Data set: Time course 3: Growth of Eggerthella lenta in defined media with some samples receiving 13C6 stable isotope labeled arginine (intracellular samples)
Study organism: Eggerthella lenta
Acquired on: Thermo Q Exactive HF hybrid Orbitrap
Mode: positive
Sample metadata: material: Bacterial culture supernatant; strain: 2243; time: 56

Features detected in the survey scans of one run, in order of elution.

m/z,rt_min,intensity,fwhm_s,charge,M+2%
139.0503,8.19,5.0e4,10,-,-
180.1246,8.20,5.9e5,3,-,-
60.0446,8.20,3.2e5,4,-,-
70.0653,8.20,3.1e5,15,-,-
202.1064,8.20,1.7e5,3,-,-
112.0870,8.20,1.7e5,5,-,-
73.0762,8.20,1.3e5,28,-,-
175.1078,8.20,1.1e5,3,-,-
133.0972,8.20,1.0e5,5,-,-
146.0273,8.20,1.0e5,4,-,-
305.0700,8.20,9.8e4,6,-,-
77.0373,8.20,7.2e4,4,-,-
156.0770,8.20,6.4e4,7,-,-
607.0613,8.20,6.3e4,4,-,-
214.0472,8.20,6.3e4,8,-,-
204.0861,8.20,4.1e4,4,-,-
214.0706,8.20,3.4e5,5,-,-
412.1016,8.20,2.7e5,4,1,27
434.0837,8.20,2.5e5,4,1,26
293.0435,8.20,2.4e5,4,-,-
84.0445,8.20,2.1e5,4,-,-
249.0172,8.20,2.0e5,4,-,-
121.0627,8.20,1.4e5,4,-,-
456.0658,8.20,1.3e5,4,-,-
204.9908,8.20,1.2e5,5,-,-
411.0938,8.20,1.1e5,4,-,-
433.0756,8.20,7.5e4,4,-,-
585.0798,8.20,7.0e4,4,-,-
304.0361,8.20,6.1e4,2,-,-
76.0394,8.20,5.9e4,9,-,-
176.1033,8.20,5.6e4,4,-,-
158.0965,8.20,4.7e4,17,-,-
132.0657,8.20,4.3e4,6,-,-
175.1192,8.22,4.1e5,6,1,-
315.0253,8.22,1.8e5,6,-,-
214.0288,8.22,1.7e5,7,-,-
150.0585,8.22,1.6e5,30,-,-
203.1140,8.22,1.4e5,3,-,-
205.0890,8.22,1.3e5,5,-,-
142.9482,8.22,1.2e5,33,-,-
333.1495,8.22,9.1e4,4,-,-
293.9441,8.22,5.7e4,9,-,-
343.2123,8.22,5.6e4,40,-,-
282.9757,8.22,5.6e4,4,-,-
213.9753,8.22,5.4e4,25,-,-
304.9578,8.22,4.3e4,7,-,-
252.0454,8.22,4.1e4,4,-,-
122.0813,8.22,2.3e5,7,-,-
173.0921,8.22,1.2e5,3,-,-
209.1344,8.22,9.2e4,3,-,-
95.0604,8.22,5.0e4,6,-,-
182.0817,8.22,4.8e4,8,-,-
181.1390,8.23,4.3e4,2,-,-
219.9911,8.25,1.4e5,9,-,-
169.0586,8.25,4.6e4,3,-,-
209.9619,8.25,4.4e4,4,-,-
120.0809,8.26,2.7e5,8,-,-
214.0523,8.26,5.7e4,4,-,-
273.2535,8.26,4.2e4,11,-,-
231.9445,8.26,4.1e4,4,-,-
216.0807,8.27,9.7e4,6,1,-
77.0389,8.28,7.0e5,7,1,-
161.0923,8.28,6.2e5,3,-,-
162.0957,8.28,2.8e5,3,-,-
92.0370,8.28,1.8e5,12,-,-
198.1813,8.28,1.4e5,5,-,-
241.9725,8.28,1.3e5,6,-,-
263.9548,8.28,6.0e4,4,-,-
198.1769,8.29,2.4e5,9,-,-
158.1671,8.29,5.0e4,4,-,-
90.0551,8.30,3.9e5,5,-,-
95.0492,8.30,2.6e5,12,-,-
140.1435,8.30,1.2e5,3,-,-
119.0856,8.30,7.1e4,22,-,-
196.1196,8.30,7.1e4,23,-,-
114.0915,8.31,4.1e5,52,-,-
214.0321,8.31,3.5e5,37,-,-
101.1074,8.31,2.9e5,80,-,-
70.0653,8.31,2.7e5,10,-,-
111.0918,8.31,2.5e5,54,1,-
92.0370,8.31,2.1e5,8,-,-
88.0758,8.31,2.0e5,5,-,-
214.1424,8.31,1.5e5,6,-,-
197.1676,8.31,1.1e5,7,-,-
213.2075,8.31,8.8e4,13,-,-
196.1552,8.31,8.4e4,13,-,-
215.0807,8.31,8.2e4,6,-,-
196.1530,8.31,6.1e4,6,-,-
138.9955,8.31,6.1e4,9,-,-
215.0776,8.31,4.5e4,7,-,-
562.3449,8.31,4.5e4,9,-,-
214.0672,8.32,3.0e5,8,-,-
161.1287,8.32,1.5e5,4,-,-
238.1241,8.32,1.4e5,9,-,-
113.9638,8.32,9.3e4,8,-,-
197.9467,8.32,9.0e4,4,-,-
196.1496,8.32,5.2e4,10,-,-
250.1778,8.32,5.2e4,9,-,-
223.1501,8.33,3.0e5,3,-,-
76.0394,8.33,2.3e5,3,-,-
